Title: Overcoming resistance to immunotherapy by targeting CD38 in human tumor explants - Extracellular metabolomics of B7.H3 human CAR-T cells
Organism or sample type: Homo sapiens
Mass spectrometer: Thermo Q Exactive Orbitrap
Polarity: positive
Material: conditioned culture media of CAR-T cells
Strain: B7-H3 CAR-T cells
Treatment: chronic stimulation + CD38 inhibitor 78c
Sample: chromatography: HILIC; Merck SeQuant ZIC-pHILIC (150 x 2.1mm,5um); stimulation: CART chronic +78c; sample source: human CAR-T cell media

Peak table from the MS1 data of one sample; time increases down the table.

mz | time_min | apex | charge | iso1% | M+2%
262.092 | 8.57 | 4.1e5 | - | - | -
371.135 | 8.57 | 4.0e5 | - | - | -
213.094 | 8.57 | 4.0e5 | - | - | -
190.144 | 8.57 | 3.9e5 | - | - | -
293.080 | 8.57 | 3.6e5 | - | - | -
258.061 | 8.57 | 3.6e5 | - | - | -
195.077 | 8.57 | 3.5e5 | - | - | -
187.108 | 8.59 | 3.7e6 | 1 | 9 | -
341.124 | 8.59 | 2.3e6 | - | - | -
286.140 | 8.59 | 1.4e6 | - | - | -
372.131 | 8.59 | 1.4e6 | - | - | -
388.162 | 8.59 | 1.3e6 | - | - | -
215.067 | 8.59 | 1.1e6 | - | - | -
186.076 | 8.59 | 1.0e6 | - | - | -
382.152 | 8.59 | 7.5e5 | - | - | -
183.087 | 8.59 | 7.4e5 | - | - | -
228.098 | 8.59 | 6.9e5 | - | - | -
470.168 | 8.59 | 6.7e5 | - | - | -
306.030 | 8.59 | 6.7e5 | - | - | -
495.078 | 8.59 | 6.3e5 | - | - | -
323.000 | 8.59 | 6.0e5 | - | - | -
306.058 | 8.59 | 4.9e5 | - | - | -
278.087 | 8.59 | 4.3e5 | - | - | -
432.131 | 8.59 | 3.9e5 | - | - | -
258.045 | 8.59 | 3.9e5 | - | - | -
307.026 | 8.61 | 2.4e6 | - | - | -
370.115 | 8.61 | 1.8e6 | - | - | -
390.106 | 8.61 | 1.0e6 | - | - | -
173.056 | 8.61 | 8.5e5 | - | - | -
220.101 | 8.61 | 7.8e5 | - | - | -
446.094 | 8.61 | 5.4e5 | - | - | -
305.098 | 8.61 | 3.8e5 | - | - | -
276.071 | 8.61 | 3.7e5 | - | - | -
289.055 | 8.61 | 3.4e5 | - | - | -
301.075 | 8.63 | 2.2e6 | - | - | -
201.087 | 8.63 | 1.8e6 | - | - | -
490.121 | 8.63 | 1.2e6 | 1 | 25 | -
307.066 | 8.63 | 7.9e5 | - | - | -
489.125 | 8.63 | 6.4e5 | - | - | -
369.119 | 8.63 | 6.0e5 | - | - | -
380.049 | 8.63 | 3.6e5 | - | - | -
246.061 | 8.65 | 7.3e5 | - | - | -
263.087 | 8.67 | 9.6e5 | - | - | -
368.136 | 8.67 | 7.7e5 | - | - | -
315.088 | 8.67 | 6.3e5 | - | - | -
333.099 | 8.67 | 5.5e5 | - | - | -
273.108 | 8.67 | 5.0e5 | - | - | -
304.067 | 8.67 | 4.6e5 | - | - | -
147.040 | 8.67 | 3.7e5 | - | - | -
202.035 | 8.69 | 3.1e6 | 1 | 10 | -
351.159 | 8.69 | 2.0e6 | 1 | 17 | -
156.029 | 8.69 | 1.3e6 | - | - | -
191.103 | 8.69 | 1.2e6 | - | - | -
299.135 | 8.69 | 8.0e5 | - | - | -
248.113 | 8.69 | 6.7e5 | - | - | -
346.125 | 8.69 | 5.8e5 | - | - | -
238.092 | 8.69 | 4.8e5 | - | - | -
142.086 | 8.71 | 8.5e5 | - | - | -
212.056 | 8.71 | 3.5e5 | - | - | -
184.133 | 8.73 | 6.5e5 | - | - | -
242.284 | 8.73 | 5.5e5 | - | - | -
234.149 | 8.73 | 5.1e5 | - | - | -
287.044 | 8.75 | 1.2e6 | - | - | -
124.039 | 8.75 | 4.2e5 | - | - | -
200.165 | 8.77 | 3.0e6 | 1 | 13 | -
90.055 | 8.77 | 3.0e6 | - | - | -
219.134 | 8.77 | 2.6e6 | - | - | -
178.086 | 8.77 | 2.0e6 | - | - | -
179.041 | 8.77 | 1.8e6 | - | - | -
283.050 | 8.77 | 1.4e6 | - | - | -
389.057 | 8.77 | 8.7e5 | - | - | -
186.149 | 8.77 | 8.3e5 | - | - | -
181.090 | 8.77 | 7.5e5 | - | - | -
208.097 | 8.77 | 6.4e5 | - | - | -
237.108 | 8.77 | 6.2e5 | - | - | -
289.041 | 8.77 | 5.9e5 | - | - | -
168.066 | 8.77 | 5.0e5 | - | - | -
112.112 | 8.77 | 4.8e5 | - | - | -
275.096 | 8.77 | 4.7e5 | - | - | -
328.114 | 8.77 | 4.6e5 | - | - | -
214.144 | 8.77 | 4.1e5 | - | - | -
166.087 | 8.79 | 3.1e6 | - | - | -
318.130 | 8.79 | 3.0e6 | - | - | -
285.047 | 8.79 | 2.0e6 | - | - | -
192.102 | 8.79 | 1.3e6 | - | - | -
307.111 | 8.79 | 9.4e5 | - | - | -
216.098 | 8.79 | 6.8e5 | - | - | -
170.118 | 8.79 | 6.4e5 | - | - | -
176.074 | 8.79 | 4.2e5 | - | - | -
192.077 | 8.79 | 3.7e5 | - | - | -
393.051 | 8.80 | 1.7e6 | - | - | -
605.064 | 8.80 | 1.2e6 | - | - | -
256.093 | 8.80 | 1.1e6 | - | - | -
660.064 | 8.80 | 9.4e5 | - | - | -
163.080 | 8.80 | 9.0e5 | - | - | -
304.046 | 8.80 | 8.0e5 | - | - | -
488.179 | 8.80 | 7.9e5 | - | - | -
554.057 | 8.80 | 7.1e5 | - | - | -
172.072 | 8.80 | 4.4e5 | - | - | -
336.053 | 8.82 | 2.9e6 | - | - | -
310.113 | 8.82 | 2.7e6 | - | - | -
282.064 | 8.82 | 2.3e6 | - | - | -
120.081 | 8.82 | 2.3e6 | - | - | -
137.046 | 8.82 | 2.0e6 | - | - | -
291.160 | 8.82 | 1.9e6 | - | - | -
342.044 | 8.82 | 1.8e6 | - | - | -
292.103 | 8.82 | 1.7e6 | - | - | -
194.081 | 8.82 | 1.2e6 | - | - | -
104.099 | 8.82 | 1.0e6 | - | - | -
234.097 | 8.82 | 9.7e5 | - | - | -
607.061 | 8.82 | 9.4e5 | - | - | -
160.043 | 8.82 | 8.2e5 | - | - | -
609.058 | 8.82 | 8.1e5 | - | - | -
656.070 | 8.82 | 6.8e5 | - | - | -
104.117 | 8.82 | 6.2e5 | - | - | -
154.086 | 8.82 | 5.7e5 | - | - | -
104.112 | 8.84 | 3.3e6 | - | - | -
104.136 | 8.84 | 2.4e6 | - | - | -
391.054 | 8.84 | 2.3e6 | - | - | -
332.095 | 8.84 | 1.7e6 | - | - | -
104.119 | 8.84 | 1.6e6 | - | - | -
395.048 | 8.84 | 1.3e6 | - | - | -
139.050 | 8.84 | 9.2e5 | - | - | -
447.163 | 8.84 | 8.8e5 | - | - | -
505.049 | 8.84 | 8.4e5 | - | - | -
553.060 | 8.84 | 7.7e5 | - | - | -
79.006 | 8.84 | 6.7e5 | - | - | -
79.451 | 8.84 | 6.6e5 | - | - | -
154.061 | 8.84 | 6.5e5 | - | - | -
79.228 | 8.84 | 6.4e5 | - | - | -
97.029 | 8.84 | 6.0e5 | - | - | -
183.077 | 8.84 | 5.8e5 | - | - | -
98.060 | 8.84 | 5.7e5 | - | - | -
707.076 | 8.86 | 2.2e6 | - | - | -
442.060 | 8.86 | 1.9e6 | - | - | -
93.045 | 8.86 | 1.8e6 | - | - | -
132.093 | 8.86 | 1.0e6 | - | - | -
200.041 | 8.86 | 8.3e5 | - | - | -
243.184 | 8.86 | 7.8e5 | - | - | -
452.045 | 8.86 | 6.4e5 | - | - | -
164.085 | 8.88 | 3.6e6 | - | - | -
258.096 | 8.88 | 3.0e6 | - | - | -
503.052 | 8.88 | 2.4e6 | - | - | -
177.044 | 8.88 | 2.0e6 | - | - | -
111.068 | 8.88 | 1.9e6 | - | - | -
220.118 | 8.88 | 1.9e6 | - | - | -
495.063 | 8.88 | 1.7e6 | - | - | -
721.055 | 8.88 | 1.6e6 | - | - | -
658.067 | 8.88 | 1.5e6 | - | - | -
107.066 | 8.88 | 1.4e6 | - | - | -
188.128 | 8.88 | 1.3e6 | - | - | -
552.061 | 8.88 | 1.2e6 | - | - | -
138.066 | 8.88 | 1.2e6 | - | - | -
550.064 | 8.88 | 9.3e5 | - | - | -
79.229 | 8.88 | 7.6e5 | - | - | -
194.033 | 8.88 | 6.8e5 | - | - | -
143.082 | 8.88 | 6.5e5 | - | - | -
445.054 | 8.88 | 6.3e5 | - | - | -
600.284 | 8.88 | 5.8e5 | - | - | -
132.083 | 8.90 | 2.6e6 | - | - | -
132.117 | 8.90 | 2.1e6 | - | - | -
450.048 | 8.90 | 1.6e6 | - | - | -
336.088 | 8.90 | 1.4e6 | - | - | -
263.146 | 8.90 | 1.4e6 | - | - | -
187.070 | 8.90 | 1.3e6 | - | - | -
78.067 | 8.90 | 1.1e6 | - | - | -
259.107 | 8.90 | 9.6e5 | - | - | -
662.061 | 8.90 | 9.3e5 | - | - | -
115.050 | 8.90 | 7.6e5 | - | - | -
117.076 | 8.90 | 7.0e5 | - | - | -
79.007 | 8.90 | 6.0e5 | - | - | -
233.077 | 8.92 | 2.9e6 | - | - | -
140.082 | 8.92 | 2.1e6 | - | - | -
104.101 | 8.92 | 1.2e6 | - | - | -
445.163 | 8.92 | 1.1e6 | - | - | -
81.045 | 8.92 | 1.1e6 | - | - | -
121.063 | 8.92 | 8.1e5 | - | - | -
129.055 | 8.92 | 7.3e5 | - | - | -
184.074 | 8.94 | 3.0e6 | - | - | -
112.087 | 8.94 | 2.5e6 | - | - | -
125.000 | 8.94 | 1.6e6 | - | - | -
82.053 | 8.94 | 1.5e6 | - | - | -
104.095 | 8.94 | 1.0e6 | - | - | -
163.098 | 8.94 | 1.0e6 | - | - | -
389.180 | 8.94 | 8.9e5 | - | - | -
156.055 | 8.94 | 7.8e5 | - | - | -
72.056 | 8.94 | 7.5e5 | - | - | -
215.066 | 8.94 | 7.1e5 | - | - | -
254.103 | 8.94 | 5.1e5 | - | - | -
198.113 | 8.94 | 4.7e5 | - | - | -
156.128 | 8.96 | 1.5e6 | - | - | -
156.066 | 8.96 | 1.3e6 | - | - | -
115.059 | 8.96 | 1.3e6 | - | - | -
118.066 | 8.96 | 1.0e6 | - | - | -
266.109 | 8.96 | 8.3e5 | - | - | -
230.102 | 8.96 | 6.7e5 | - | - | -
91.735 | 8.96 | 5.4e5 | - | - | -
196.064 | 8.98 | 2.2e6 | - | - | -
280.092 | 8.98 | 2.0e6 | - | - | -
184.097 | 8.98 | 1.6e6 | - | - | -
212.103 | 8.98 | 7.9e5 | - | - | -
112.059 | 8.98 | 5.7e5 | - | - | -
132.026 | 9.00 | 1.6e6 | - | - | -
111.044 | 9.00 | 1.1e6 | - | - | -
190.119 | 9.00 | 1.1e6 | - | - | -
215.103 | 9.00 | 8.9e5 | - | - | -
181.090 | 9.00 | 8.6e5 | - | - | -
453.160 | 9.00 | 5.4e5 | - | - | -
216.123 | 9.00 | 4.9e5 | - | - | -
202.108 | 9.01 | 3.6e6 | - | - | -
132.085 | 9.01 | 2.5e6 | - | - | -
500.179 | 9.01 | 2.0e6 | - | - | -
320.115 | 9.01 | 1.9e6 | - | - | -
296.098 | 9.01 | 1.9e6 | - | - | -
197.092 | 9.01 | 1.1e6 | - | - | -
318.080 | 9.01 | 1.0e6 | - | - | -
251.112 | 9.01 | 5.9e5 | - | - | -
168.113 | 9.03 | 2.6e6 | - | - | -
188.092 | 9.03 | 1.5e6 | - | - | -
230.096 | 9.03 | 1.2e6 | - | - | -
582.273 | 9.03 | 1.1e6 | - | - | -
131.082 | 9.03 | 9.4e5 | - | - | -
237.108 | 9.03 | 9.2e5 | - | - | -
335.034 | 9.03 | 6.0e5 | - | - | -
499.182 | 9.03 | 5.7e5 | - | - | -
137.071 | 9.03 | 4.1e5 | - | - | -
214.119 | 9.03 | 3.8e5 | - | - | -
132.051 | 9.03 | 3.8e5 | - | - | -
273.108 | 9.05 | 2.9e6 | - | - | -
377.086 | 9.05 | 2.1e6 | - | - | -
155.082 | 9.05 | 6.4e5 | - | - | -
497.179 | 9.05 | 6.0e5 | - | - | -
214.108 | 9.05 | 5.9e5 | - | - | -
333.099 | 9.05 | 5.3e5 | - | - | -
174.076 | 9.07 | 2.3e6 | - | - | -
372.131 | 9.07 | 2.2e6 | - | - | -
172.097 | 9.07 | 1.9e6 | - | - | -
458.168 | 9.07 | 1.3e6 | - | - | -
275.087 | 9.07 | 1.2e6 | - | - | -
149.071 | 9.07 | 8.3e5 | - | - | -
238.119 | 9.07 | 7.9e5 | - | - | -
376.090 | 9.07 | 6.9e5 | - | - | -
90.058 | 9.07 | 6.8e5 | - | - | -
371.134 | 9.07 | 6.3e5 | - | - | -
166.090 | 9.07 | 5.7e5 | - | - | -
409.074 | 9.07 | 4.9e5 | - | - | -
230.127 | 9.07 | 4.7e5 | - | - | -
124.040 | 9.07 | 4.0e5 | - | - | -
233.150 | 9.07 | 3.4e5 | - | - | -
145.050 | 9.09 | 2.3e6 | - | - | -
148.043 | 9.09 | 1.7e6 | - | - | -
184.108 | 9.09 | 1.6e6 | - | - | -
239.017 | 9.09 | 7.1e5 | - | - | -
280.043 | 9.09 | 7.1e5 | - | - | -
419.081 | 9.09 | 7.0e5 | - | - | -
199.101 | 9.09 | 6.7e5 | - | - | -
220.108 | 9.09 | 6.0e5 | - | - | -
345.057 | 9.09 | 5.8e5 | - | - | -
263.074 | 9.09 | 5.5e5 | - | - | -
109.029 | 9.09 | 5.4e5 | - | - | -
189.087 | 9.09 | 5.3e5 | - | - | -
123.055 | 9.09 | 4.8e5 | - | - | -
241.130 | 9.09 | 4.3e5 | - | - | -
282.118 | 9.09 | 4.3e5 | - | - | -
221.063 | 9.09 | 4.2e5 | - | - | -
119.045 | 9.09 | 4.1e5 | - | - | -
421.077 | 9.09 | 3.8e5 | - | - | -
595.126 | 9.09 | 3.4e5 | - | - | -
319.039 | 9.11 | 3.2e6 | 1 | 11 | -
406.080 | 9.11 | 1.5e6 | - | - | -
184.046 | 9.11 | 1.1e6 | - | - | -
188.067 | 9.11 | 1.0e6 | - | - | -
173.056 | 9.11 | 7.3e5 | - | - | -
369.088 | 9.11 | 7.1e5 | - | - | -
216.087 | 9.11 | 6.9e5 | - | - | -
383.116 | 9.11 | 6.6e5 | - | - | -
168.066 | 9.11 | 6.3e5 | - | - | -
281.030 | 9.11 | 5.5e5 | - | - | -
157.050 | 9.11 | 4.9e5 | - | - | -
301.150 | 9.11 | 4.0e5 | - | - | -
293.098 | 9.11 | 3.6e5 | - | - | -
234.077 | 9.13 | 2.7e6 | 1 | 23 | -
284.080 | 9.13 | 2.2e6 | - | - | -
759.215 | 9.13 | 2.1e6 | 1 | 29 | -
85.029 | 9.13 | 1.9e6 | - | - | -
277.103 | 9.13 | 1.4e6 | - | - | -
163.060 | 9.13 | 1.3e6 | - | - | -
244.079 | 9.13 | 1.3e6 | - | - | -
495.076 | 9.13 | 1.2e6 | - | - | -
758.218 | 9.13 | 1.1e6 | - | - | -
155.045 | 9.13 | 9.8e5 | - | - | -
166.071 | 9.13 | 7.1e5 | - | - | -
97.029 | 9.13 | 7.0e5 | - | - | -
143.019 | 9.13 | 6.6e5 | - | - | -
382.152 | 9.13 | 5.7e5 | - | - | -
487.091 | 9.13 | 5.4e5 | - | - | -
335.014 | 9.13 | 5.2e5 | - | - | -
191.067 | 9.13 | 4.9e5 | - | - | -
250.051 | 9.13 | 4.3e5 | - | - | -
219.027 | 9.13 | 3.8e5 | - | - | -
315.088 | 9.13 | 3.7e5 | - | - | -
272.113 | 9.13 | 3.6e5 | - | - | -
302.071 | 9.15 | 2.2e6 | - | - | -
323.095 | 9.15 | 1.9e6 | - | - | -
127.039 | 9.15 | 1.6e6 | - | - | -
186.076 | 9.15 | 1.4e6 | - | - | -
306.030 | 9.15 | 1.3e6 | - | - | -
208.082 | 9.15 | 8.8e5 | - | - | -
368.136 | 9.15 | 7.9e5 | - | - | -
133.105 | 9.15 | 6.8e5 | - | - | -
290.124 | 9.15 | 6.8e5 | - | - | -
469.079 | 9.15 | 6.8e5 | - | - | -
367.150 | 9.15 | 6.6e5 | - | - | -
301.074 | 9.15 | 6.6e5 | - | - | -
578.155 | 9.15 | 6.3e5 | - | - | -
494.080 | 9.15 | 6.2e5 | - | - | -
323.000 | 9.15 | 5.7e5 | - | - | -
389.167 | 9.15 | 4.9e5 | - | - | -
261.108 | 9.15 | 4.8e5 | - | - | -
100.076 | 9.15 | 4.6e5 | - | - | -
404.157 | 9.15 | 4.4e5 | - | - | -
268.103 | 9.15 | 4.4e5 | - | - | -
555.223 | 9.15 | 4.1e5 | - | - | -
144.077 | 9.15 | 3.7e5 | - | - | -
250.092 | 9.15 | 3.7e5 | - | - | -
482.135 | 9.15 | 3.6e5 | - | - | -
130.043 | 9.17 | 2.1e6 | - | - | -
95.060 | 9.17 | 1.3e6 | - | - | -
579.152 | 9.17 | 1.1e6 | - | - | -
345.077 | 9.17 | 5.3e5 | - | - | -
222.097 | 9.17 | 4.7e5 | - | - | -
409.113 | 9.17 | 4.2e5 | - | - | -
172.116 | 9.17 | 3.6e5 | - | - | -
165.051 | 9.19 | 2.1e6 | - | - | -
302.135 | 9.19 | 1.5e6 | - | - | -
283.042 | 9.19 | 5.1e5 | - | - | -
164.067 | 9.19 | 4.2e5 | - | - | -
515.190 | 9.21 | 1.7e6 | - | - | -
170.081 | 9.21 | 1.7e6 | - | - | -
160.108 | 9.21 | 1.7e6 | - | - | -
286.151 | 9.21 | 1.3e6 | - | - | -
189.124 | 9.21 | 1.3e6 | - | - | -
198.076 | 9.21 | 1.1e6 | - | - | -
200.092 | 9.21 | 9.8e5 | - | - | -
187.225 | 9.21 | 7.6e5 | - | - | -
199.108 | 9.21 | 7.5e5 | - | - | -
176.128 | 9.21 | 7.3e5 | - | - | -
242.284 | 9.21 | 6.8e5 | - | - | -
356.111 | 9.21 | 6.3e5 | - | - | -
170.058 | 9.21 | 6.1e5 | - | - | -
124.024 | 9.21 | 6.0e5 | - | - | -
297.130 | 9.21 | 5.6e5 | - | - | -
213.087 | 9.21 | 4.6e5 | - | - | -
357.108 | 9.22 | 2.6e6 | - | - | -
349.109 | 9.22 | 6.1e5 | - | - | -
373.081 | 9.22 | 5.0e5 | - | - | -
337.097 | 9.24 | 8.0e5 | - | - | -
230.115 | 9.24 | 5.0e5 | - | - | -
130.010 | 9.26 | 2.4e6 | - | - | -
147.065 | 9.26 | 1.4e6 | - | - | -
130.063 | 9.26 | 1.1e6 | - | - | -
110.027 | 9.26 | 5.8e5 | - | - | -
82.065 | 9.26 | 5.0e5 | - | - | -
172.080 | 9.28 | 2.9e6 | - | - | -
185.032 | 9.28 | 2.7e6 | - | - | -
147.126 | 9.28 | 2.5e6 | - | - | -
130.091 | 9.28 | 2.5e6 | - | - | -
191.041 | 9.28 | 2.1e6 | - | - | -
147.090 | 9.28 | 1.4e6 | - | - | -
80.050 | 9.28 | 7.3e5 | - | - | -
315.128 | 9.28 | 6.1e5 | - | - | -
202.180 | 9.28 | 4.9e5 | - | - | -
103.058 | 9.28 | 4.2e5 | - | - | -
315.115 | 9.30 | 2.4e6 | 1 | 18 | -
210.072 | 9.30 | 1.3e6 | - | - | -
129.055 | 9.30 | 7.3e5 | - | - | -
187.108 | 9.30 | 5.8e5 | - | - | -
337.109 | 9.30 | 4.9e5 | - | - | -
75.031 | 9.30 | 3.7e5 | - | - | -
140.071 | 9.32 | 3.0e6 | - | - | -
110.060 | 9.32 | 1.8e6 | - | - | -
112.039 | 9.32 | 1.3e6 | - | - | -
112.076 | 9.32 | 1.0e6 | - | - | -
461.184 | 9.32 | 8.9e5 | - | - | -
103.087 | 9.32 | 8.9e5 | - | - | -
152.071 | 9.32 | 5.7e5 | - | - | -
190.119 | 9.34 | 3.3e6 | - | - | -
317.095 | 9.34 | 1.3e6 | - | - | -
293.145 | 9.34 | 1.1e6 | - | - | -
139.087 | 9.34 | 8.7e5 | - | - | -
153.066 | 9.34 | 8.6e5 | - | - | -
194.118 | 9.34 | 7.0e5 | - | - | -
728.854 | 9.34 | 6.1e5 | - | - | -
331.111 | 9.34 | 5.8e5 | - | - | -
107.060 | 9.34 | 5.6e5 | - | - | -
81.034 | 9.34 | 4.9e5 | - | - | -
295.114 | 9.36 | 3.0e6 | - | - | -
147.029 | 9.36 | 3.0e6 | - | - | -
130.011 | 9.36 | 2.8e6 | - | - | -
157.097 | 9.36 | 2.1e6 | - | - | -
